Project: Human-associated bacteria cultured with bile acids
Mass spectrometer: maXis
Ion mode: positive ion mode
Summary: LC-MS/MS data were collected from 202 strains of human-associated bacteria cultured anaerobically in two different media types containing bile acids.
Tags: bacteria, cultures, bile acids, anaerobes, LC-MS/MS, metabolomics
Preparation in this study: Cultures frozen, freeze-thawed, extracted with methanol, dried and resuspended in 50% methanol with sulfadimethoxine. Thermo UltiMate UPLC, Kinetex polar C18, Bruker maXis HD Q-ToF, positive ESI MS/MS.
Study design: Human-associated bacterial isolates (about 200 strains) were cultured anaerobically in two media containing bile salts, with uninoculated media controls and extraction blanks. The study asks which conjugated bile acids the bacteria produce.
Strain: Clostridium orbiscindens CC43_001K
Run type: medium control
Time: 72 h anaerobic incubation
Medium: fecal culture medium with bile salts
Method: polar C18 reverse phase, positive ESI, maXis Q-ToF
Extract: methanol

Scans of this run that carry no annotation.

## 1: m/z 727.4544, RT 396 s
**major (above 25% of base peak)** 184.0756; 727.4623
**minor (below 25%)** 86.0957; 120.9657; 128.9538; 161.0234; 164.0052; 181.1620; 185.0780; 200.9529; 252.8712; 264.2719; 317.2013; 320.8637; 336.9211; 342.9933; 378.9241; 435.0422; 468.9982; 510.8350; 544.5104; 628.5394; 632.5552; 666.4885; 669.4832; 688.5342; 725.0372; 725.5618

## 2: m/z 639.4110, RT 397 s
**major (above 25% of base peak)** 200.9557; 226.9527; 639.4114
**minor (below 25%)** 135.0618; 181.1706; 227.8712; 228.8755; 236.0937; 252.2675; 264.9691; 294.8621; 295.9096; 301.1447; 312.3168; 326.9099; 346.7812; 363.2133; 453.2354; 457.2894; 473.8180; 477.1887; 501.5463; 547.3993; 549.2599; 591.3818; 593.2541; 623.4803; 637.1002

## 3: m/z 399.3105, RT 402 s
**major (above 25% of base peak)** 399.3091
**minor (below 25%)** 80.9469; 129.9598; 184.0752; 264.2698; 312.2866; 315.1591; 337.1646; 382.2741; 397.2931

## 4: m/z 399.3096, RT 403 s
**major (above 25% of base peak)** 399.3116
**minor (below 25%)** 86.0601; 111.1203; 119.0512; 128.9504; 184.0766; 221.7436; 247.1522; 264.2599; 265.2157; 278.2752; 315.1568; 316.0946; 384.0697; 397.3153

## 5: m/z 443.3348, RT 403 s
**major (above 25% of base peak)** 443.3335
**minor (below 25%)** 111.0811; 128.9588; 163.1488; 184.8998; 261.9342; 262.8647; 264.8589; 272.1486; 278.2121; 325.9816; 329.1872; 331.8502; 379.2200; 441.4236

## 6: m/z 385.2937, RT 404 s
**major (above 25% of base peak)** 184.8895; 385.2988
**minor (below 25%)** 97.0981; 138.0527; 144.9947; 153.0520; 216.9211; 265.2490; 271.0970; 273.1131; 299.0608; 299.1991

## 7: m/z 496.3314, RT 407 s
**major (above 25% of base peak)** 90.9778; 158.9660; 226.9558; 496.3282
**minor (below 25%)** 80.9502; 83.0606; 184.8859; 185.8884; 216.9245; 216.9467; 226.8732; 231.0952; 244.8476; 293.1747; 351.4193; 355.2725; 358.2299; 371.2422; 417.2284; 420.2893; 434.9190; 447.3199; 453.3280; 493.2299; 493.3444; 494.3551; 494.4709; 494.5844

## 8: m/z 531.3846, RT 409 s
**major (above 25% of base peak)** 531.3828
**minor (below 25%)** 83.0588; 90.9775; 126.0542; 132.9859; 137.0230; 149.1320; 161.1446; 184.8782; 200.9505; 226.8832; 226.9595; 256.9597; 271.1166; 283.2614; 284.8546; 310.1307; 329.2150; 342.8921; 346.7885; 347.7910; 376.1379; 394.8813; 447.3477; 461.2923; 463.2396; 466.2070; 529.3999

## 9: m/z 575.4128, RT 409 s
**major (above 25% of base peak)** 90.9788; 128.9534; 180.1803; 185.8873; 200.9509; 203.0372; 229.0808; 253.8810; 255.2151; 258.0007; 259.1535; 312.3284; 315.2004; 346.7936; 369.1424; 370.7052; 372.2996; 378.2443; 378.9088; 395.1376; 402.9250; 417.2850; 441.2920; 556.1793; 565.2689; 573.2062; 573.4165; 573.8228

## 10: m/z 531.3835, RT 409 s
**major (above 25% of base peak)** 531.3840
**minor (below 25%)** 82.9443; 90.9788; 108.9893; 158.9642; 190.9697; 198.9581; 216.9446; 222.8848; 232.9808; 256.2730; 283.2648; 311.8405; 312.2860; 324.1707; 359.2401; 372.7814; 378.9370; 418.3193; 473.2985; 485.4037; 511.3685; 528.4963; 529.3282; 529.8159; 529.8461

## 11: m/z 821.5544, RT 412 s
**major (above 25% of base peak)** 184.0744
**minor (below 25%)** 86.0957; 124.9990; 158.9674; 174.9986; 185.0786; 186.0762; 200.9493; 226.9531; 252.1874; 252.8759; 284.2651; 310.9255; 334.1461; 640.5908; 642.4893; 642.5773; 643.5780; 694.5030; 751.5466; 764.5804; 765.5901; 766.5700; 767.5751; 808.7597; 817.6730; 819.5642; 821.5517

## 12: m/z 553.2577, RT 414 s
**major (above 25% of base peak)** 550.6292; 551.6316; 553.2590
**minor (below 25%)** 158.9637; 184.8861; 185.1242; 188.0682; 216.9209; 217.0840; 234.9158; 237.1957; 263.1652; 264.2700; 285.0181; 311.2967; 325.8455; 346.2439; 377.3340; 418.9915; 419.1855; 420.1967; 431.2982; 480.1613; 491.3024; 550.2599; 550.3049; 550.4930; 551.3520

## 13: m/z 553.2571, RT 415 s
**major (above 25% of base peak)** 550.6260; 551.6317; 553.2558
**minor (below 25%)** 90.9765; 109.1004; 121.0628; 195.0982; 252.8813; 260.1277; 264.2619; 281.0051; 283.2660; 284.8099; 298.3518; 323.1705; 346.8263; 350.1950; 361.1728; 419.1849; 437.2631; 439.3231; 449.1574; 466.2434; 483.2329; 525.3070; 551.2895; 551.3306; 551.5698

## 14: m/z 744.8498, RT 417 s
**major (above 25% of base peak)** 184.0733; 200.9534; 336.9280
**minor (below 25%)** 158.9662; 174.1853; 185.0885; 193.1235; 226.9481; 268.8426; 326.2802; 384.8678; 404.9158; 446.4091; 452.1900; 472.9027; 475.8611; 478.3249; 483.2422; 537.5679; 540.8137; 605.5498; 605.6209; 613.1884; 628.7482; 637.1670; 684.4988; 741.4801; 742.5792

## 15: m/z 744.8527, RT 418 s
**major (above 25% of base peak)** 184.0732; 200.9533; 336.9289
**minor (below 25%)** 81.0735; 86.0985; 93.0748; 146.9643; 158.9629; 226.8803; 226.9548; 230.0381; 230.0911; 253.2887; 268.9448; 294.8802; 332.9188; 344.9879; 404.9126; 411.3718; 426.8421; 472.9037; 538.5451; 563.2280; 605.5392; 606.5608; 682.4749; 685.4976; 742.5716

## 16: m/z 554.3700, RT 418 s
**major (above 25% of base peak)** 551.6344; 554.3675
**minor (below 25%)** 82.9462; 130.9901; 158.9644; 211.0368; 250.1138; 264.2581; 286.3129; 311.2963; 318.3130; 336.9191; 352.8899; 353.2962; 385.2718; 411.2554; 412.3905; 419.1896; 486.3342; 489.2534; 505.2434; 535.2690; 536.1416; 551.3605; 551.4850; 551.7026; 552.2616; 552.6400

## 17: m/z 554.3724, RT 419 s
**major (above 25% of base peak)** 216.9240; 551.6353; 554.3685
**minor (below 25%)** 90.9760; 141.1205; 158.9639; 200.9456; 216.9704; 217.9265; 221.1130; 226.9527; 238.9326; 259.1063; 264.9175; 265.0950; 286.0387; 304.9407; 336.9334; 411.2527; 485.1116; 487.2844; 488.9638; 507.2565; 550.6520; 552.2869; 552.3687; 552.5385; 552.6306
